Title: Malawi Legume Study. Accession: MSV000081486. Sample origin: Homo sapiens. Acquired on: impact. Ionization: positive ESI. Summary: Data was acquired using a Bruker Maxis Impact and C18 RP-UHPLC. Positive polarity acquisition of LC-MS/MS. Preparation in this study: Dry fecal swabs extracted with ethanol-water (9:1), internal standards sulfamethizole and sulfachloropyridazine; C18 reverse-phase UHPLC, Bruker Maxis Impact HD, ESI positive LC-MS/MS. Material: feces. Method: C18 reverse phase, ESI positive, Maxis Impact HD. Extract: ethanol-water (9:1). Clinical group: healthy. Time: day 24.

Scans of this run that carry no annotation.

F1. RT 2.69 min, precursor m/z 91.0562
88.5257 = 5
91.0553 = 100

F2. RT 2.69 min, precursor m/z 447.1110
137.1112 = 8
187.1471 = 13
199.1815 = 9
229.0401 = 26
233.1520 = 13
298.1511 = 7
300.2019 = 11
311.0630 = 11
314.2052 = 8
328.2274 = 10
329.0267 = 11
329.0706 = 100
330.0782 = 25
352.0869 = 9

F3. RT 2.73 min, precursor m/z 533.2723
120.0830 = 36
172.0705 = 9
214.1006 = 8
215.1401 = 100
216.1367 = 14
217.1457 = 8
319.1394 = 25
361.0613 = 8
384.2019 = 11
415.0786 = 8
420.2420 = 8
493.6595 = 7
517.1345 = 14
531.1592 = 9

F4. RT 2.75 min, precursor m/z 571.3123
129.0705 = 13
184.1201 = 11
206.1186 = 66
207.1205 = 14
277.1940 = 9
278.1950 = 10
297.1135 = 10
423.2591 = 19
424.2565 = 7
439.1591 = 9
442.2692 = 23
569.0922 = 8
569.3096 = 24
571.3123 = 100

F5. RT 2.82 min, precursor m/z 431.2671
86.0977 = 12
166.0920 = 12
195.1172 = 12
221.1259 = 19
236.1321 = 14
253.1564 = 24
263.0828 = 15
306.1875 = 17
307.1898 = 50
308.1945 = 50
314.2088 = 14
412.0986 = 25
429.2502 = 13
431.2674 = 100

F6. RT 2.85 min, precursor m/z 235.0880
88.0761 = 8
98.0609 = 9
123.0453 = 9
145.0526 = 9
155.0564 = 7
165.0324 = 7
179.0034 = 14
197.0036 = 7
211.0745 = 9
215.0313 = 6
227.0024 = 10
228.0424 = 8
230.0905 = 9
235.0852 = 100

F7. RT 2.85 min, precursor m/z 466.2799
119.0530 = 8
143.0837 = 9
147.0455 = 15
160.0837 = 7
161.1038 = 8
177.0554 = 17
204.1001 = 8
210.8427 = 9
245.0924 = 8
250.9713 = 7
292.2027 = 9
322.2079 = 8
431.6648 = 8
466.2814 = 100

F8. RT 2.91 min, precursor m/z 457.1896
115.0877 = 25
120.0838 = 17
129.1065 = 13
148.1515 = 11
159.1409 = 16
164.0770 = 16
169.0992 = 11
204.0636 = 11
314.0905 = 13
326.0829 = 12
332.0998 = 100
351.0931 = 20
425.6686 = 11
449.2125 = 12

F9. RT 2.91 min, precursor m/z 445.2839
86.0956 = 13
163.1237 = 12
166.0890 = 14
186.1560 = 13
235.1143 = 12
249.9787 = 12
276.2061 = 14
287.1440 = 14
297.0851 = 14
303.1667 = 12
320.1978 = 16
321.2085 = 40
388.1580 = 14
445.2848 = 100

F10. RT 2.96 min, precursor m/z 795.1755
229.1664 = 14
234.0996 = 9
303.0530 = 10
493.1316 = 39
499.8180 = 9
550.3132 = 10
557.4926 = 9
569.0601 = 10
577.6314 = 9
654.0728 = 9
679.5533 = 9
741.1680 = 9
792.6357 = 9
795.1760 = 100

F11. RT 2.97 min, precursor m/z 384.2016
86.1008 = 7
120.0833 = 8
185.0827 = 10
191.1167 = 12
220.1352 = 12
221.1419 = 9
232.0332 = 7
237.1615 = 8
239.2468 = 8
259.1222 = 8
260.1295 = 100
261.1354 = 25
331.2157 = 9
384.2060 = 25

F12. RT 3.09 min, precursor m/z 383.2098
136.0623 = 11
139.0501 = 7
177.1120 = 10
185.0913 = 8
186.1098 = 10
200.1151 = 11
231.9370 = 9
258.1217 = 9
259.1324 = 100
260.1282 = 49
261.1369 = 10
280.9421 = 7
359.1319 = 7
383.2133 = 68

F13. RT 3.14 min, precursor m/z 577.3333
115.0747 = 11
120.0800 = 13
186.0855 = 20
199.0607 = 12
215.1416 = 21
228.1355 = 52
247.1155 = 21
271.1777 = 45
279.1647 = 12
299.1770 = 58
300.1801 = 12
384.2683 = 14
412.2568 = 21
577.3291 = 100

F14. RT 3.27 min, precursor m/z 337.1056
86.0963 = 10
136.0783 = 6
138.0918 = 6
166.0879 = 6
214.0644 = 6
229.1354 = 11
252.1006 = 7
256.0756 = 6
257.1281 = 26
258.1376 = 14
303.1335 = 32
304.1412 = 13
330.2020 = 10
337.1077 = 100

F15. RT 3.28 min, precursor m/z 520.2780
159.0970 = 11
233.1295 = 20
282.1193 = 15
293.1032 = 11
301.1217 = 11
316.1703 = 11
323.1377 = 10
335.1789 = 12
385.4020 = 13
405.0829 = 11
424.1641 = 11
450.3378 = 11
518.1976 = 13
520.2802 = 100

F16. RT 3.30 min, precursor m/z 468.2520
84.0434 = 13
211.1184 = 14
270.1270 = 11
271.1529 = 14
285.1624 = 57
286.1594 = 13
317.1283 = 11
343.1598 = 28
344.1752 = 100
345.1756 = 20
443.1668 = 10
465.2089 = 15
466.2108 = 23
468.2477 = 94

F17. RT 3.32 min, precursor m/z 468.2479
162.1203 = 5
211.1212 = 6
271.1481 = 7
283.1451 = 7
285.1618 = 17
286.1596 = 7
343.1606 = 10
344.1746 = 79
345.1801 = 12
405.9718 = 5
465.2006 = 45
466.2046 = 31
466.2893 = 17
468.2524 = 100

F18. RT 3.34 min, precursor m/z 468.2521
211.1203 = 12
212.1258 = 10
269.1378 = 12
275.1164 = 7
285.1631 = 35
343.1691 = 19
344.1432 = 7
344.1765 = 100
345.1795 = 25
370.0714 = 9
465.1981 = 10
466.1955 = 17
466.2970 = 13
468.2494 = 89

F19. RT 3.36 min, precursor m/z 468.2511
156.0792 = 8
159.0948 = 7
211.1262 = 24
212.1349 = 9
269.1288 = 13
285.1642 = 39
286.1697 = 16
335.7639 = 6
343.1660 = 19
344.1766 = 100
345.1774 = 25
384.0586 = 6
461.0912 = 7
468.2493 = 80

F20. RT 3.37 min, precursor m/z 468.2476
211.1203 = 18
212.1259 = 9
225.1431 = 7
226.1478 = 8
269.1371 = 10
284.1496 = 11
285.1674 = 32
343.1625 = 12
344.1749 = 100
345.1806 = 30
464.0405 = 8
465.2680 = 7
466.2928 = 10
468.2485 = 73

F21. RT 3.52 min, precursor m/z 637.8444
115.0880 = 14
136.0663 = 12
217.1343 = 19
226.1170 = 23
229.1556 = 100
230.1579 = 19
378.1773 = 16
453.6570 = 14
468.2626 = 14
515.3928 = 13
545.3050 = 16
583.3141 = 19
584.2856 = 14
635.2828 = 12

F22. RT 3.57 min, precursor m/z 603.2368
166.0891 = 11
201.0563 = 41
202.0954 = 12
256.0635 = 26
298.1052 = 16
299.1718 = 14
313.9874 = 10
315.1430 = 15
317.1447 = 10
323.0918 = 10
439.1922 = 13
483.2117 = 11
519.7329 = 10
603.2356 = 100

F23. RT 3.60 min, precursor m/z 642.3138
218.1266 = 10
249.1176 = 12
342.9554 = 11
343.1690 = 12
402.4860 = 11
418.1064 = 11
456.2471 = 12
466.1505 = 10
507.7717 = 10
515.2555 = 12
520.2759 = 10
639.2938 = 19
640.3373 = 10
642.3141 = 100

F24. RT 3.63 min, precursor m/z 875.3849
140.8907 = 5
351.0939 = 5
447.2637 = 7
481.2489 = 5
489.2717 = 13
490.2725 = 6
597.2272 = 6
655.2077 = 7
741.3152 = 5
742.7556 = 4
768.2302 = 5
777.8459 = 5
827.3152 = 6
875.3838 = 100

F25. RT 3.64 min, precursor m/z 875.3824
183.1460 = 6
400.1482 = 7
446.2323 = 7
489.1859 = 7
489.2636 = 18
567.2219 = 7
568.2018 = 9
597.2266 = 8
715.0363 = 6
871.4719 = 6
872.5140 = 8
873.3935 = 11
873.5396 = 7
875.3804 = 100

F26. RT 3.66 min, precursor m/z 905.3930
149.0619 = 2
155.1204 = 2
257.1245 = 2
263.1508 = 2
289.1528 = 2
390.1247 = 2
514.1991 = 2
546.2233 = 2
597.2219 = 5
602.6160 = 2
639.2385 = 2
875.3508 = 3
903.3879 = 2
905.3929 = 100

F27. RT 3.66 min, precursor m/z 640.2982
138.0979 = 10
253.1029 = 10
378.2441 = 15
446.2619 = 10
447.2426 = 12
468.6934 = 10
492.2001 = 13
496.1571 = 11
522.3217 = 10
577.7987 = 13
579.0046 = 12
591.8231 = 9
638.3857 = 10
640.3000 = 100

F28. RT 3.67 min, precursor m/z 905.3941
229.1594 = 3
411.2201 = 3
429.2328 = 3
447.2386 = 3
466.2650 = 3
481.2447 = 3
489.1995 = 4
597.2253 = 6
611.2386 = 3
855.5280 = 12
856.5305 = 8
859.5256 = 3
903.3873 = 4
905.3938 = 100

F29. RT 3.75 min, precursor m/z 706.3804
191.0839 = 13
249.0929 = 9
281.0473 = 8
291.1338 = 9
299.1621 = 10
343.1686 = 9
416.2017 = 9
458.2266 = 21
459.2469 = 14
468.8676 = 9
544.1988 = 9
641.2989 = 10
644.0000 = 12
706.3831 = 100

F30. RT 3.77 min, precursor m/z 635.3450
346.2048 = 15
357.1467 = 17
358.1545 = 26
387.1527 = 17
387.1925 = 85
406.2146 = 14
464.2203 = 16
465.2285 = 35
466.2400 = 18
510.2542 = 14
511.2689 = 35
589.3011 = 100
590.3112 = 14
635.3472 = 57

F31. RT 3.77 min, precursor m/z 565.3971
158.0933 = 10
177.1268 = 12
195.0550 = 13
293.2356 = 11
310.0742 = 11
321.9995 = 9
343.1596 = 10
432.2097 = 9
453.0167 = 9
456.6928 = 10
466.6636 = 14
563.2866 = 11
563.3539 = 16
565.3930 = 100

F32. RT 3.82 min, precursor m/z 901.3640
177.0590 = 2
216.1227 = 2
331.0450 = 3
459.1694 = 3
487.1942 = 4
595.2095 = 2
596.2179 = 2
653.7415 = 2
715.7543 = 2
761.3072 = 2
763.2930 = 2
898.4056 = 2
899.3611 = 6
901.3601 = 100

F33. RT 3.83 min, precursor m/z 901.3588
116.9045 = 4
177.0550 = 6
244.1334 = 4
265.1527 = 4
331.0583 = 4
413.2206 = 4
535.9280 = 4
569.8453 = 4
585.2362 = 4
670.1588 = 4
759.3040 = 4
792.5843 = 4
899.3309 = 10
901.3670 = 100

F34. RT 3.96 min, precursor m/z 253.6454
81.0701 = 17
83.0883 = 21
117.0633 = 12
145.1026 = 15
169.0749 = 14
187.0886 = 17
197.0972 = 14
215.1196 = 13
218.1222 = 13
224.1273 = 100
233.1322 = 19
236.1348 = 17
242.1372 = 60
243.1392 = 23

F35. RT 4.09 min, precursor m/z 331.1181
97.0317 = 10
125.0832 = 12
149.0643 = 16
165.0111 = 11
176.0936 = 11
202.9695 = 13
206.1176 = 12
212.0872 = 11
247.1509 = 12
290.1588 = 12
299.1415 = 11
315.1481 = 13
329.1348 = 13
331.1159 = 100

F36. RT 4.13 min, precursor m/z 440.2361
96.0813 = 7
124.0769 = 19
125.0812 = 10
145.0284 = 20
149.0605 = 9
151.0766 = 15
177.0552 = 100
265.1548 = 8
325.1091 = 10
325.1600 = 9
337.2161 = 8
412.7055 = 7
431.2329 = 22
440.2364 = 53

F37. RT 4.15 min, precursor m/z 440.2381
117.0359 = 10
124.0763 = 16
125.0871 = 8
145.0324 = 13
149.0609 = 10
177.0564 = 100
178.0598 = 11
209.1186 = 6
308.0683 = 17
315.1475 = 8
351.0908 = 7
383.2935 = 8
431.2287 = 7
440.2392 = 35

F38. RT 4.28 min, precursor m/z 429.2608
145.1021 = 1
169.1042 = 1
191.1498 = 1
254.2068 = 1
345.2647 = 1
368.6805 = 2
370.1288 = 1
371.2621 = 1
379.7017 = 1
380.7299 = 1
383.1952 = 1
423.6823 = 1
427.2494 = 1
429.2618 = 100

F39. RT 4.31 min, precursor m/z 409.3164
113.0739 = 73
167.0904 = 19
188.1097 = 18
199.1512 = 19
307.2408 = 33
353.2508 = 100
354.2555 = 51
371.2348 = 19
371.2693 = 25
372.2672 = 20
378.0592 = 19
389.2680 = 73
390.2706 = 22
407.2736 = 43

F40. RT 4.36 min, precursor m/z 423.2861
81.0435 = 7
127.0528 = 19
132.1052 = 4
144.1077 = 4
151.1219 = 5
173.1334 = 4
256.0576 = 6
295.1448 = 5
296.1234 = 5
296.1491 = 9
331.2145 = 6
345.1780 = 5
397.1201 = 5
423.2844 = 100

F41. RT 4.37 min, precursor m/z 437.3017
107.0841 = 8
123.0595 = 10
124.0773 = 11
125.0858 = 7
132.0797 = 7
141.0658 = 8
281.2253 = 7
296.0451 = 7
309.1155 = 8
317.1023 = 8
372.7572 = 8
378.6516 = 9
409.7005 = 10
437.2991 = 100

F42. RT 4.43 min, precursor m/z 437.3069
123.0537 = 15
124.0780 = 20
139.0112 = 9
145.0283 = 10
177.0655 = 13
235.1389 = 9
242.1407 = 8
262.1109 = 10
361.0863 = 10
382.6697 = 10
391.1468 = 10
397.1935 = 12
403.3211 = 15
437.3024 = 100

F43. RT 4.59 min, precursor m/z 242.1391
81.0702 = 7
97.1072 = 8
119.0938 = 10
147.1168 = 11
177.0553 = 10
183.0855 = 7
186.0930 = 13
197.0871 = 8
203.1051 = 15
208.1162 = 8
215.1215 = 19
224.1284 = 58
233.1339 = 100
242.1372 = 59

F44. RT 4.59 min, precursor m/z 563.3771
85.0298 = 4
256.1624 = 4
311.1974 = 4
329.2054 = 3
379.1099 = 3
431.2337 = 5
449.2961 = 5
458.2819 = 3
466.2343 = 3
480.1100 = 3
498.1418 = 3
510.2471 = 3
524.6243 = 3
563.3779 = 100

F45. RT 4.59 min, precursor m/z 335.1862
80.0510 = 8
150.0685 = 10
159.0308 = 9
178.0860 = 10
180.0985 = 9
193.0938 = 8
196.1286 = 10
208.9852 = 9
209.1326 = 17
222.0429 = 10
254.9296 = 10
262.0959 = 9
324.0793 = 10
335.1840 = 100

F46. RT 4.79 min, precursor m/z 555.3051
81.0740 = 67
86.1005 = 100
125.0565 = 58
125.1121 = 58
165.0951 = 81
218.1991 = 56
228.9153 = 60
314.1952 = 75
373.1877 = 63
424.2751 = 61
473.8091 = 65
475.6502 = 96
487.1938 = 65
553.3028 = 79

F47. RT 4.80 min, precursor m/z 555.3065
81.0361 = 79
117.0678 = 72
130.0876 = 98
181.9746 = 72
203.1802 = 81
222.0633 = 77
268.1249 = 95
339.0786 = 98
350.6503 = 77
364.1105 = 81
382.6827 = 79
400.0817 = 74
511.1329 = 100
528.7911 = 77

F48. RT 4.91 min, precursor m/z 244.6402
131.0930 = 11
133.0423 = 12
137.8895 = 11
145.1048 = 11
187.1071 = 11
199.1584 = 12
213.1111 = 12
214.1209 = 19
215.1246 = 73
224.1274 = 100
225.1465 = 12
226.1268 = 25
233.1319 = 69
242.1405 = 26

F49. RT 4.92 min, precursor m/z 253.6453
86.0316 = 11
86.9883 = 10
162.1164 = 15
172.0935 = 11
176.1556 = 11
192.1212 = 10
206.1237 = 21
210.0458 = 10
210.1283 = 29
214.8458 = 17
215.1184 = 36
224.1264 = 100
233.1325 = 94
241.1201 = 16

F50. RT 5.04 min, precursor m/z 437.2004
83.0865 = 9
127.1114 = 9
156.0794 = 20
159.0335 = 7
165.0932 = 7
209.1659 = 7
280.7668 = 8
299.2438 = 9
331.2286 = 8
401.3136 = 16
412.1097 = 8
420.3177 = 14
428.3456 = 7
437.1942 = 100

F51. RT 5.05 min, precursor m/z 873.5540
320.2351 = 5
437.1385 = 9
437.1938 = 100
437.3971 = 4
438.1492 = 6
438.1974 = 40
439.1990 = 11
455.1668 = 5
500.9749 = 6
591.3441 = 5
692.2100 = 5
721.7992 = 4
770.1024 = 4
822.6159 = 5

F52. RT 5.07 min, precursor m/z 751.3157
121.1086 = 14
215.1758 = 6
297.8977 = 8
299.1500 = 9
306.7086 = 8
357.9822 = 7
390.1071 = 7
437.1441 = 12
437.1967 = 100
438.1954 = 45
439.2008 = 8
642.9989 = 9
658.7797 = 7
695.1474 = 7

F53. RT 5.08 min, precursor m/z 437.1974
110.9838 = 3
137.0480 = 3
155.0815 = 3
156.0792 = 4
183.1209 = 3
186.9993 = 3
304.1220 = 3
317.1762 = 3
321.1562 = 3
371.2096 = 3
379.3085 = 3
413.9674 = 3
425.1910 = 3
437.1958 = 100

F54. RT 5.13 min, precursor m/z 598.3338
75.0173 = 14
144.9998 = 12
162.0564 = 100
173.1349 = 11
190.0486 = 30
208.0616 = 91
281.2945 = 14
332.1064 = 11
340.6623 = 11
341.3066 = 16
355.2631 = 14
425.2277 = 10
477.2845 = 11
596.3679 = 11

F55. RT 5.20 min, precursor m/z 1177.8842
175.1513 = 2
195.1414 = 2
215.1791 = 2
339.2698 = 3
357.2805 = 100
358.2840 = 29
359.2883 = 3
375.2923 = 11
376.2936 = 3
749.5705 = 2
767.5749 = 2
785.5922 = 34
786.5964 = 17
787.5995 = 4

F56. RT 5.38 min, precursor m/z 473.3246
134.1085 = 10
163.0626 = 16
217.1219 = 10
309.1758 = 13
314.1781 = 10
405.1741 = 15
408.3202 = 12
447.2507 = 11
452.2401 = 11
455.2815 = 13
462.7595 = 11
471.3035 = 17
471.6598 = 11
473.3257 = 100

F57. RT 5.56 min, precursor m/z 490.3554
85.0299 = 35
140.0692 = 16
145.0515 = 21
163.0253 = 11
163.0611 = 14
165.0888 = 15
264.9462 = 11
370.0510 = 11
419.1743 = 16
426.3134 = 11
437.1862 = 22
455.3257 = 16
488.3336 = 12
490.3541 = 100

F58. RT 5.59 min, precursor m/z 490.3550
81.0688 = 43
85.0301 = 100
105.0713 = 22
123.1204 = 22
145.0284 = 28
152.0582 = 32
224.2179 = 25
277.0111 = 25
287.9438 = 21
289.1370 = 22
307.0877 = 25
419.1807 = 45
445.8318 = 34
467.0002 = 23

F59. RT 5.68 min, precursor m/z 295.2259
85.0312 = 12
94.0789 = 10
121.1005 = 22
135.1184 = 17
143.0893 = 12
160.1292 = 10
175.1552 = 11
183.0717 = 13
220.1357 = 11
228.1461 = 12
237.1773 = 14
249.7712 = 12
265.1674 = 20
295.2245 = 100

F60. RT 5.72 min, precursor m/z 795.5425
180.0988 = 4
221.0621 = 3
252.8969 = 3
301.1607 = 6
370.1024 = 3
408.1180 = 3
417.1802 = 3
454.2497 = 3
512.0903 = 2
527.2794 = 2
538.5221 = 6
626.0778 = 3
727.1805 = 2
795.5443 = 100

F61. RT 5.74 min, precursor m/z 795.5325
285.1250 = 67
291.1791 = 61
292.1745 = 59
301.1594 = 67
318.6536 = 73
332.2031 = 100
337.2052 = 59
373.0583 = 78
394.7455 = 65
527.6866 = 65
538.4976 = 69
538.5236 = 100
560.2283 = 59
733.0846 = 57

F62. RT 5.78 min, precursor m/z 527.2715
106.0509 = 12
142.9394 = 100
251.1407 = 7
279.9418 = 8
300.6901 = 11
341.3041 = 52
342.3118 = 13
355.0979 = 7
381.0146 = 9
419.8545 = 10
485.3050 = 7
503.1413 = 9
508.0994 = 7
508.3077 = 14

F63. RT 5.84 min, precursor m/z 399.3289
85.0280 = 31
95.0849 = 18
100.0769 = 100
189.1602 = 12
253.1926 = 11
264.2711 = 20
266.1196 = 13
277.2225 = 12
337.2527 = 12
355.2196 = 12
373.9627 = 12
382.2147 = 11
382.2863 = 11
382.3372 = 34

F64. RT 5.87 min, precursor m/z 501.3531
101.0718 = 6
238.0047 = 5
313.2791 = 6
359.7592 = 4
438.2062 = 6
447.5402 = 5
457.1250 = 8
467.0306 = 5
482.1175 = 5
498.2625 = 9
498.3940 = 6
499.3556 = 9
499.3947 = 6
501.3520 = 100

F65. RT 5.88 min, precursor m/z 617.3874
140.0709 = 14
212.9191 = 10
224.9304 = 13
233.0080 = 9
245.9404 = 21
247.9424 = 14
269.9387 = 14
274.9298 = 13
277.0923 = 15
475.9995 = 11
525.3418 = 22
540.0114 = 24
558.0059 = 16
617.3860 = 100

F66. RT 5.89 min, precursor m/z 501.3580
83.0840 = 4
97.0290 = 3
140.0726 = 3
155.0162 = 3
167.0492 = 3
313.2723 = 3
439.2627 = 4
459.2688 = 3
468.1555 = 3
481.1224 = 3
498.0770 = 3
498.2543 = 4
499.3765 = 11
501.3562 = 100

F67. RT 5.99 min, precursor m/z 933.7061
243.0922 = 3
261.1027 = 7
319.1963 = 9
337.2065 = 52
338.2112 = 10
343.2222 = 6
355.2176 = 97
356.2209 = 17
357.2200 = 5
373.2282 = 7
635.3817 = 3
635.4570 = 100
636.4592 = 38
637.4586 = 9

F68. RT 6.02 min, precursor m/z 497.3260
104.1074 = 10
125.0005 = 15
126.0064 = 4
184.0107 = 4
184.0743 = 100
185.0785 = 7
196.9777 = 4
313.2783 = 7
319.1798 = 5
337.2046 = 7
431.2457 = 4
469.0770 = 4
473.1048 = 4
495.3372 = 4

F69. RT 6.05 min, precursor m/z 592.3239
180.1047 = 36
299.1453 = 11
300.1451 = 12
301.1055 = 8
301.1575 = 100
302.1630 = 24
303.1687 = 35
333.1829 = 8
343.1661 = 53
344.1725 = 17
464.2334 = 8
466.2334 = 27
589.2946 = 8
590.3115 = 10

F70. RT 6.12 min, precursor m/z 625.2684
245.9373 = 4
287.9489 = 2
289.9457 = 3
309.9517 = 2
311.9461 = 3
331.9525 = 2
349.9698 = 3
351.9618 = 3
393.9718 = 3
540.0089 = 5
558.0267 = 4
622.0287 = 100
623.0375 = 26
625.2703 = 12

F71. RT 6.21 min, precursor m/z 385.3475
107.0887 = 10
110.1047 = 9
137.0621 = 10
149.1299 = 9
163.1496 = 9
173.1365 = 13
189.1632 = 13
213.1635 = 12
254.2053 = 24
255.2167 = 34
367.3344 = 100
368.3428 = 22
369.3096 = 14
385.3433 = 70

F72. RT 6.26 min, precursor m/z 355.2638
75.0270 = 17
119.0856 = 10
133.0992 = 13
147.1226 = 14
187.1495 = 12
199.1523 = 11
249.1851 = 13
261.1862 = 14
316.1330 = 11
324.1594 = 11
331.9021 = 11
332.3067 = 13
345.1171 = 12
355.2656 = 100

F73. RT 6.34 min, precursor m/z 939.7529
321.2123 = 11
339.2224 = 47
340.2253 = 10
345.2393 = 14
357.2330 = 49
358.2366 = 9
375.2434 = 21
376.2463 = 4
639.4871 = 100
640.4912 = 41
641.4933 = 8

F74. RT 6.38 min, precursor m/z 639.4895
321.1777 = 5
321.2101 = 20
322.2171 = 8
337.2062 = 4
339.1656 = 4
339.2235 = 92
340.2240 = 21
341.2137 = 11
357.2334 = 79
358.2351 = 16
365.2805 = 4
375.2440 = 45
602.2633 = 5
639.4896 = 100

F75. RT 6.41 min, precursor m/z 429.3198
81.1124 = 3
99.1204 = 3
185.0747 = 3
227.1443 = 3
246.0862 = 3
258.9060 = 3
277.0200 = 4
343.2126 = 4
354.1779 = 4
372.0118 = 4
389.0790 = 3
406.2989 = 4
427.3577 = 9
429.3200 = 100

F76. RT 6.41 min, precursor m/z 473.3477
117.0930 = 8
151.1519 = 7
157.1029 = 6
175.1374 = 9
203.0287 = 6
209.1637 = 8
299.2655 = 18
312.1858 = 6
339.2203 = 12
340.2591 = 7
433.2331 = 9
455.2724 = 12
471.3338 = 8
473.3468 = 100

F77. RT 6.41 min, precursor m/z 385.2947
80.0173 = 7
84.0841 = 7
86.0999 = 4
135.1090 = 5
149.0170 = 4
149.1346 = 4
163.0480 = 4
221.1989 = 5
297.7556 = 6
339.2228 = 6
339.9600 = 5
357.2318 = 7
363.2659 = 7
385.2952 = 100

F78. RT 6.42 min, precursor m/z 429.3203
95.0854 = 8
156.0635 = 10
163.1485 = 9
165.0999 = 9
166.1029 = 15
185.1269 = 10
197.1216 = 9
237.8813 = 10
309.0241 = 10
310.1701 = 13
375.3104 = 8
382.2065 = 16
409.2715 = 9
429.3225 = 100

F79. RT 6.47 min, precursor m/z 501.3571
237.0171 = 6
286.0505 = 8
313.1276 = 8
313.2805 = 11
317.1402 = 9
330.6804 = 9
401.4462 = 6
409.1081 = 7
424.8252 = 7
446.0320 = 6
457.0327 = 7
483.3872 = 11
499.3824 = 7
501.3502 = 100

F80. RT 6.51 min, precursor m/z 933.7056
337.2059 = 10
343.2233 = 35
344.2242 = 2
355.2170 = 55
356.2201 = 12
373.2271 = 36
374.2295 = 6
635.4563 = 100
636.4582 = 41
637.4628 = 9
641.4742 = 4

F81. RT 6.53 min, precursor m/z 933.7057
337.2075 = 11
338.2126 = 4
343.2219 = 21
344.2297 = 5
355.2173 = 37
356.2234 = 13
357.2186 = 2
359.1834 = 3
373.2278 = 40
374.2277 = 9
635.4565 = 100
636.4586 = 37
637.4601 = 5
641.4832 = 3

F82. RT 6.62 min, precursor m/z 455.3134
112.9924 = 8
124.0741 = 8
135.0801 = 8
168.0769 = 9
257.2372 = 9
313.2709 = 19
330.9533 = 11
355.2602 = 10
356.2678 = 11
385.8135 = 8
408.1220 = 10
453.2446 = 11
453.3263 = 13
455.3128 = 100

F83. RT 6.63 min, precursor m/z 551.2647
407.2191 = 8
408.2307 = 4
409.2487 = 3
436.2294 = 5
450.2478 = 3
463.2076 = 5
479.2085 = 3
493.2255 = 3
508.2514 = 4
523.2691 = 18
524.2774 = 8
536.2460 = 5
548.3017 = 2
551.2652 = 100

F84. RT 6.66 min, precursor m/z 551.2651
131.0023 = 7
149.0191 = 7
184.0736 = 12
243.1519 = 7
319.1932 = 9
337.2018 = 30
355.2181 = 8
374.2588 = 99
374.7640 = 53
375.2791 = 9
495.2809 = 8
523.2786 = 17
548.2967 = 7
551.2670 = 100

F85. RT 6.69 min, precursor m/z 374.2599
81.0706 = 7
112.0304 = 15
131.0038 = 18
149.0127 = 12
197.1201 = 9
206.1314 = 6
243.1429 = 7
245.2251 = 4
263.2149 = 4
263.2404 = 10
337.2033 = 35
338.2173 = 11
355.2124 = 4
374.2607 = 100

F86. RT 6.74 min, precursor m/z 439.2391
89.0576 = 10
119.0852 = 8
155.0138 = 10
163.1107 = 8
213.1245 = 12
233.8309 = 8
239.1518 = 21
266.2824 = 17
320.1389 = 8
337.2065 = 100
338.2145 = 17
355.2222 = 10
380.6719 = 8
393.2300 = 20

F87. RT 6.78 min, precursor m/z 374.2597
81.0706 = 28
147.1187 = 16
149.0101 = 20
195.1231 = 17
246.9228 = 15
263.2485 = 36
312.0537 = 15
319.1891 = 24
330.2430 = 19
331.2094 = 16
337.2068 = 36
338.2092 = 36
341.1886 = 14
374.2609 = 100

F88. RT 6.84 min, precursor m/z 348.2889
90.9792 = 10
160.0591 = 9
220.1748 = 5
282.1606 = 5
285.0634 = 6
293.1548 = 6
295.1709 = 5
301.0681 = 7
303.1835 = 22
305.1853 = 5
317.7047 = 11
321.1962 = 10
346.3175 = 7
348.2845 = 100

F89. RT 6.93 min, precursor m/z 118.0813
117.9343 = 3
117.9582 = 2
118.0883 = 100

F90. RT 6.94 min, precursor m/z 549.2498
184.0765 = 7
261.2187 = 4
405.2111 = 6
421.2429 = 6
422.2497 = 8
433.2072 = 13
434.2126 = 7
448.2202 = 8
461.2000 = 5
462.2032 = 5
493.2587 = 7
521.2530 = 20
522.2558 = 5
549.2523 = 100

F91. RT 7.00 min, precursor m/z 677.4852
184.0754 = 10
199.0870 = 7
262.9242 = 7
280.1829 = 8
312.8981 = 7
370.9660 = 8
422.2628 = 7
502.3577 = 8
519.4707 = 7
536.5351 = 30
537.4895 = 69
538.5100 = 13
554.9598 = 7
677.4755 = 100
